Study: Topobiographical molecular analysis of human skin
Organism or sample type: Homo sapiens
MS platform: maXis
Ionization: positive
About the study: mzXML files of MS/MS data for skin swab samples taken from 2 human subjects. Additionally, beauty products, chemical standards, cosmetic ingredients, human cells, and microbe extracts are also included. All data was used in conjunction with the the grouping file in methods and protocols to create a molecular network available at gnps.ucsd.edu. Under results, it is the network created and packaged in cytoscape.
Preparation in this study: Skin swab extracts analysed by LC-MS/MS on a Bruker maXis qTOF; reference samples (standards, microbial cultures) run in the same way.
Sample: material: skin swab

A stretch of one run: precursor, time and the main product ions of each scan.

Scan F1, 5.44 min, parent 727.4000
strong (>30%): 725.279 724.371 689.371 647.319 646.310 486.299 434.112 427.202 416.068 411.227 381.136 367.186 346.215 345.215 286.189 237.153 226.167 225.164 195.097 169.105 155.087 149.056 145.101 143.083 141.068 137.098 105.071 95.085

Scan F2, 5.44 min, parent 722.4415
strong (>30%): 646.314 645.312 405.229 345.205 285.184 225.165
medium (5-30%): 585.284 566.829 516.703 485.282 465.238 406.221 381.124 346.206 209.052 182.105 181.105 171.118 169.101 155.086 147.118 145.100 133.099 129.068 128.061 119.086 117.070 95.086

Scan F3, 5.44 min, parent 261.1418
strong (>30%): 259.283 245.227 220.122 209.193 209.155 204.125 189.116 171.106 159.105 150.104 144.106 125.095 116.914 99.084
medium (5-30%): 246.235 245.147 225.165 204.179 197.007 163.018 160.986 153.093 143.106 141.002 135.083 109.065 107.087 104.058

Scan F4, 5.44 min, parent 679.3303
strong (>30%): 365.135 337.106
medium (5-30%): 677.349 587.516 366.138 365.184 362.234 361.248 352.208 338.106 230.157 181.123 149.057
weak (<5%): 496.471 409.260 365.229 363.256 339.249 326.399 319.148 295.065 234.089 233.147 183.116 136.085 135.076 106.075 105.031

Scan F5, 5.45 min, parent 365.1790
strong (>30%): 349.257 327.233 310.084 295.225 278.195 277.184 273.190 269.127 244.109 243.091 235.186 233.187 223.111 215.179 211.060 185.135 177.140 159.112 155.107 149.134 130.037 128.999 121.102 121.025 109.055 107.087 105.035 91.050

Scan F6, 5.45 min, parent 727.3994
strong (>30%): 647.321 646.313 547.249 406.227 367.191 337.108 226.169 225.164 197.131 169.101 157.098 155.085 141.069 131.085 105.071 91.054
medium (5-30%): 725.389 487.230 434.075 417.250 286.190 168.093 158.107 135.080 129.066 119.086 117.070 115.053

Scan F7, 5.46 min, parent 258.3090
strong (>30%): 241.171 189.109 163.076 125.096 117.090 105.033
medium (5-30%): 241.231 240.273 231.856 225.186 203.177 197.188 184.071 171.102 164.104 164.081 159.117 158.068 147.005 123.115 119.084 113.061 109.102 105.068 104.076 99.079 98.101 91.055

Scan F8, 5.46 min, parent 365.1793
strong (>30%): 363.267 349.170 347.014 346.244 342.168 329.243 327.737 327.204 323.096 322.142 320.122 305.219 285.112 249.192 243.093 230.127 216.143 212.136 210.152 210.123 193.081 191.110 176.154 161.995 150.056 123.042 110.060 91.056

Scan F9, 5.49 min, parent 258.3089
strong (>30%): 240.265 240.231 183.176 164.077 163.075 105.035 95.050
medium (5-30%): 242.219 241.276 240.149 237.093 225.183 221.186 219.208 217.086 204.097 200.170 193.194 183.149 173.085 165.076 154.096 143.088 141.167 141.092 139.073 107.083 98.109

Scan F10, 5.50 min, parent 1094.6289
strong (>30%): 1018.456 1017.453 919.405 897.406 859.364 799.343 739.332 537.282 477.269 417.237 357.219 311.119 289.153 275.159 257.126 247.146 223.109 219.114 217.101 211.145 205.105 181.105 169.100 167.086 158.107 143.086 130.069 105.072

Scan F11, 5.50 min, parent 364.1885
strong (>30%): 362.223 359.143 347.255 345.161 343.132 342.135 341.179 341.134 311.202 305.113 279.141 267.156 266.151 245.194 227.118 203.141 199.145 191.143 190.951 177.087 173.093 164.084 155.142 155.112 139.113 128.065 123.081 95.084

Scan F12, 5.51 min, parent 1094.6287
strong (>30%): 1018.458 1017.454 957.449 919.388 859.375 799.353 739.326 679.306 619.287 537.278 418.254 417.238 357.228 277.152 263.138 260.154 258.133 247.146 245.134 217.095 193.100 172.119 169.105 167.082 157.101 145.100 131.085 129.071

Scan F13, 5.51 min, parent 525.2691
strong (>30%): 523.537 523.316 507.312 489.363 475.395 471.343 464.259 431.298 418.166 417.313 405.273 361.270 360.274 335.136 331.234 281.169 260.126 258.113 226.875 225.166 219.097 193.163 161.105 143.109 141.066 113.070 107.087 97.068

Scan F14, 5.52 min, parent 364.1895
strong (>30%): 361.096 347.137 345.257 345.229 341.132 334.215 323.127 313.279 305.112 304.230 291.306 251.082 250.151 239.155 235.110 177.116 177.079 175.042 154.094 139.005 136.917 136.113 133.105 133.088 123.121 120.065 117.073 105.031

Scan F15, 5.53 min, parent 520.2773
strong (>30%): 293.102 193.087 149.059 105.033
medium (5-30%): 517.312 503.329 503.186 498.991 487.332 399.740 337.125 315.190 296.224 295.100 294.106 283.168 279.207 275.170 261.104 249.158 211.141 207.104 179.064 163.133 163.074 150.062 142.073 117.090

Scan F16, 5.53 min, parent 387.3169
strong (>30%): 385.254 366.153 361.999 359.135 342.135 341.130 337.228 325.152 323.114 306.117 305.119 297.117 286.117 274.134 257.197 253.141 253.100 236.212 223.109 218.135 197.074 190.949 179.141 177.161 173.091 165.086 136.920 105.068

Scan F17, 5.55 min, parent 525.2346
strong (>30%): 523.364 523.317 505.360 491.294 489.358 463.368 447.179 423.236 389.282 348.149 347.249 338.197 305.219 295.189 293.172 279.819 265.201 252.186 223.165 214.122 209.121 205.163 173.101 169.080 149.060 143.106 125.092 125.057

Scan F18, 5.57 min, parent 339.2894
strong (>30%): 337.105
weak (<5%): 337.235 323.193 319.225 307.233 303.225 303.052 299.169 295.232 265.156 261.217 222.954 221.156 212.105 197.049 195.100 165.127 163.077 155.110 151.112 141.092 136.073 106.075

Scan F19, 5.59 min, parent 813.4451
strong (>30%): 811.418 811.343 763.309 732.348 583.255 573.261 453.230 393.204 311.201 252.184 251.181 240.139 213.169 209.134 197.130 196.121 182.106 181.103 169.102 167.085 166.074 159.115 155.088 147.116 131.088 129.069 128.062 117.068

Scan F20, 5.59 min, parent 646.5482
strong (>30%): 337.102
medium (5-30%): 644.401 641.893 629.457 629.414 601.406 586.226 560.513 517.716 498.281 455.348 436.206 435.243 366.163 363.265 333.859 329.222 297.159 262.115 246.142 215.208 207.070 149.060 129.078 125.061 122.058 105.035 95.086

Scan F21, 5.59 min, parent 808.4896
strong (>30%): 732.353 731.350 311.201 251.179
medium (5-30%): 633.291 551.289 491.260 453.223 432.247 431.241 371.221 312.210 293.189 223.148 209.133 195.115 185.135 182.107 169.097 159.115 153.089 145.101 143.078 133.097 129.071 122.108 117.070 105.071

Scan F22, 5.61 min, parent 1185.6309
strong (>30%): 1182.542 1181.550 1126.498 1125.473 1067.448 1066.447 1065.457 1006.433 1005.433 1005.425 946.414 945.399 885.387 826.373 825.368 503.284 383.243 259.146 258.132 225.124 205.093
medium (5-30%): 766.355 705.318 563.307 443.256 219.111 207.119 131.085

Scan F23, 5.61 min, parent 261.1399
strong (>30%): 217.144
medium (5-30%): 259.122 252.171 245.174 238.144 230.831 227.166 225.154 217.188 217.115 211.136 207.130 203.141 200.140 199.135 198.097 198.038 197.007 193.122 177.105 175.113 175.050 164.987 151.151 125.093 116.055 113.059 95.043

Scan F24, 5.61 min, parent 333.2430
strong (>30%): 149.061 105.033
medium (5-30%): 242.116 150.063 106.038
weak (<5%): 331.187 331.162 317.212 316.203 315.253 297.234 297.210 296.220 280.152 269.166 258.126 211.066 154.129 151.112 151.070 143.104 141.125 131.087 128.854 126.092 125.093 117.075 101.060

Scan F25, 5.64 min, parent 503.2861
strong (>30%): 163.076
medium (5-30%): 501.279 501.229 467.317 451.343 355.259 329.192 323.182 323.146 313.148 307.234 298.262 267.157 262.111 261.111 235.146 233.076 222.115 219.208 209.115 165.093 164.081 150.031 149.027 137.138 117.090 105.035 99.080

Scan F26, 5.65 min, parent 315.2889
strong (>30%): 149.059 105.033
medium (5-30%): 299.315 298.314 233.223 173.117 150.062
weak (<5%): 313.215 280.238 273.226 271.202 254.071 244.211 244.034 243.221 203.177 186.051 181.119 175.093 169.120 154.091 149.133 148.012 141.129 137.105 130.074 121.100 101.057

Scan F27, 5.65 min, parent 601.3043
strong (>30%): 365.136
medium (5-30%): 599.544 599.425 563.737 531.246 530.776 422.712 413.269 372.185 366.136 365.235 352.838 337.190 337.106 333.206 324.996 314.924 312.157 285.155 261.111 259.117 249.098 220.101 213.168 192.117 181.105 149.131 131.082

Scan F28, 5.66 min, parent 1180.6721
strong (>30%): 1065.447 1005.429 945.411 885.380 825.360 765.342 383.235 274.177 245.129 235.148 221.131 197.132 147.123
medium (5-30%): 1066.450 504.270 503.278 325.189 309.194 283.146 273.158 261.169 257.155 222.135 205.123 185.103 167.084 157.102 131.082

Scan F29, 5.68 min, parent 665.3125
strong (>30%): 352.123 351.118 337.105
medium (5-30%): 663.415 625.883 619.839 593.412 548.387 532.207 484.770 394.205 362.234 359.175 352.189 350.236 338.122 299.112 293.179 279.157 269.212 183.101 151.117 149.131 149.060 147.118 132.120 125.059 109.099

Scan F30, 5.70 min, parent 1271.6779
strong (>30%): 1268.592 1267.580 1212.509 1211.521 1153.487 1152.503 1151.489 1092.471 1091.466 1032.461 1031.438 971.419 911.402 852.387 851.394 529.293 219.116 167.082
medium (5-30%): 1266.564 1213.509 1154.482 1093.485 1033.448 649.338 469.277 317.179 254.157 94.077

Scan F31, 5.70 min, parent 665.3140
strong (>30%): 351.118 337.103
medium (5-30%): 353.131 353.078 352.125 338.106
weak (<5%): 645.413 573.476 539.160 534.770 507.233 488.222 458.182 435.725 425.201 385.260 375.164 339.115 306.123 274.174 217.132 212.154 207.070 189.092 155.098 143.106 139.108 119.087

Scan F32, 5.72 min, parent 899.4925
strong (>30%): 897.306 821.421 819.400 779.358 659.310 599.290 539.259 479.243 398.235 337.218 277.194 222.135 221.136 197.135 195.114 183.116 179.082 171.114 161.097 157.100 145.101 144.093 129.069 119.087 117.072 105.071 95.085 91.053

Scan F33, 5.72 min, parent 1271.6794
strong (>30%): 1212.509 1211.506 1152.484 1151.486 1092.467 1091.465 1032.451 1031.445 911.402 589.310 409.253
medium (5-30%): 1269.608 1268.571 1267.574 1153.498 1033.451 972.433 971.416 792.360 791.360 649.346 530.294 411.233 351.210 233.134 217.124 207.116 195.117

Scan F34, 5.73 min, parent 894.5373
strong (>30%): 818.386 817.380 457.254 277.196 117.070
medium (5-30%): 819.395 635.375 599.297 479.233 458.262 397.235 337.225 295.206 278.203 249.159 235.149 223.143 221.135 208.124 181.101 155.084 145.103 141.069 131.087 129.070 119.086 109.101 105.069

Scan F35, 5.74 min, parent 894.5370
strong (>30%): 818.385 817.386 457.257 337.222 277.195 195.112 117.071
medium (5-30%): 819.400 757.372 659.304 518.284 517.279 458.262 221.130 194.108 193.104 185.095 167.084 165.070 157.101 147.113 145.096 141.069 131.088 129.073 128.061 119.086 93.071

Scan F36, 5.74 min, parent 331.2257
strong (>30%): 149.059 105.033
medium (5-30%): 312.224 282.129 259.956 256.107 183.139 150.063 132.953
weak (<5%): 313.282 313.208 296.282 291.186 289.135 286.174 277.224 269.293 261.220 257.244 248.082 243.206 215.139 191.019 173.130 152.116 117.000 105.069 91.050

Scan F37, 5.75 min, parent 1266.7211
strong (>30%): 1211.510 1151.484 1092.464 1091.477 1031.447 911.411 791.363 589.313 529.298 469.271 315.168 257.139 247.148 211.110 195.118 193.099 171.119 131.084 123.079
medium (5-30%): 1212.577 971.428 377.208 298.177 285.166 259.147 171.079 169.098 129.066

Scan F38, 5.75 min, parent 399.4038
strong (>30%): 296.294
medium (5-30%): 297.298
weak (<5%): 397.278 396.708 388.690 383.292 318.200 304.226 300.303 298.291 274.183 272.264 269.215 268.211 265.133 261.047 258.128 241.148 205.129 203.104 183.105 171.095 156.110 145.114 135.059 124.988 117.072 103.944

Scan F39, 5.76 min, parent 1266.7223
strong (>30%): 1212.516 1211.498 1152.498 1151.482 1092.472 1091.472 1031.474 1031.424 911.410 889.406 590.340 589.323 547.300 452.260 351.213 297.160 255.141 233.128 219.116 195.123 129.070
medium (5-30%): 912.401 852.379 650.339 590.310 529.305 471.251 271.144

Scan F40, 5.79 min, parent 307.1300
strong (>30%): 291.196
medium (5-30%): 305.166 305.141 292.198 289.159 273.187 263.200 245.189 179.110 177.129 171.102 166.059 165.092 163.101 163.075 153.090 135.079 125.094
weak (<5%): 305.310 265.136 215.020 213.116 150.073 131.051 125.133 109.101 107.094 107.048

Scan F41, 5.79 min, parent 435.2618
strong (>30%): 321.146
medium (5-30%): 424.730 417.240 416.213 403.326 398.273 378.229 371.231 365.128 354.207 322.143 321.247 313.212 313.078 312.133 299.133 289.186 245.151 237.059 233.123 203.047 181.051 179.058 137.136 133.070 124.081 116.077 94.075

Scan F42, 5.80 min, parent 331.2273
strong (>30%): 149.060 105.032
medium (5-30%): 289.158 150.061 106.036
weak (<5%): 329.181 318.151 313.173 312.234 295.225 295.190 293.155 290.171 282.303 271.206 269.189 253.185 233.230 209.124 199.066 172.015 171.099 153.064 145.087 141.092 139.035

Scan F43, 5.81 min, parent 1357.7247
strong (>30%): 1355.587 1353.608 1299.547 1298.548 1297.536 1239.539 1238.529 1237.529 1177.501 1117.481
medium (5-30%): 1355.663 1354.635 1300.576 1179.520 1178.510 1118.485 1058.463 1057.465 998.438 938.399 937.422 795.396 675.345 495.286 369.215 247.130 195.111 181.097

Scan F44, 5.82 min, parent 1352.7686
strong (>30%): 1299.568 1298.551 1297.547 1237.519 1177.499 1057.461 997.433 735.367 675.333 555.310 495.301 327.212 296.146 129.069 117.071
medium (5-30%): 1238.536 1215.551 938.397 497.292 435.267 407.237 378.243 325.207 251.139 247.144 231.118 229.123 219.116

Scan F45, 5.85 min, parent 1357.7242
strong (>30%): 1298.557 1297.544 1238.533 1237.525 1178.503 1177.486 1057.462
medium (5-30%): 1354.614 1353.614 1352.614 1299.548 1239.526 1179.502 1118.492 1117.493 1058.471 998.439 997.444 937.408 675.350 616.321 615.328 351.195 290.858 223.147 197.130 195.114 169.103

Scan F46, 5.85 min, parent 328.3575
strong (>30%): 311.315 310.310
medium (5-30%): 312.319 311.171 305.699 292.299 291.238 288.135 286.275 281.298 280.301 248.086 227.760 225.049 221.166 213.044 194.162 191.047 173.124 149.095 149.060 143.109 135.117 125.093 115.057 105.035 101.019 81.908

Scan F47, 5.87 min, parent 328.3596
strong (>30%): 311.313 310.311
medium (5-30%): 297.083 295.188 292.305 290.065 280.296 238.067
weak (<5%): 312.323 267.261 262.888 257.155 240.263 237.114 228.006 217.076 209.144 201.125 184.095 171.145 163.074 155.073 150.060 149.056 137.135 137.087 122.909 105.070

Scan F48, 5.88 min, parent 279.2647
strong (>30%): 277.215 223.168 209.153 195.139 191.151 181.120 163.145 151.150 149.132 138.139 137.132 123.117 123.084 109.099 95.086
medium (5-30%): 262.189 261.234 217.196 185.151 165.166 157.097 147.107 135.116 121.099 110.102 108.087 107.086 94.071

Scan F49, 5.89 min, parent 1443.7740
strong (>30%): 1441.655 1385.581 1384.592 1383.588 1325.585 1324.559 1323.547 1264.566 1203.508
medium (5-30%): 1440.661 1439.671 1438.667 1231.626 1204.506 1144.503 1143.499 701.391 385.204 369.362 305.184 297.162 246.135 233.129 188.107 185.132 181.110 181.091 144.088

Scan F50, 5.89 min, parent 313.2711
strong (>30%): 149.060 105.033
medium (5-30%): 295.191 293.206 279.234 279.167 278.231 277.221 269.234 252.044 241.148 231.115 219.079 206.181 205.197 195.108 193.053 185.077 167.116 167.093 167.071 165.135 155.142 150.064 123.121 107.046 97.062 95.049

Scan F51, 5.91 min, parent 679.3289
strong (>30%): 365.137 337.104
medium (5-30%): 677.322 366.140 338.108 337.194 335.185 317.178
weak (<5%): 676.393 568.482 509.268 437.245 433.151 429.212 402.200 381.693 370.111 364.128 353.200 339.116 338.202 335.216 270.162 261.156 186.053 150.066 95.052 91.058
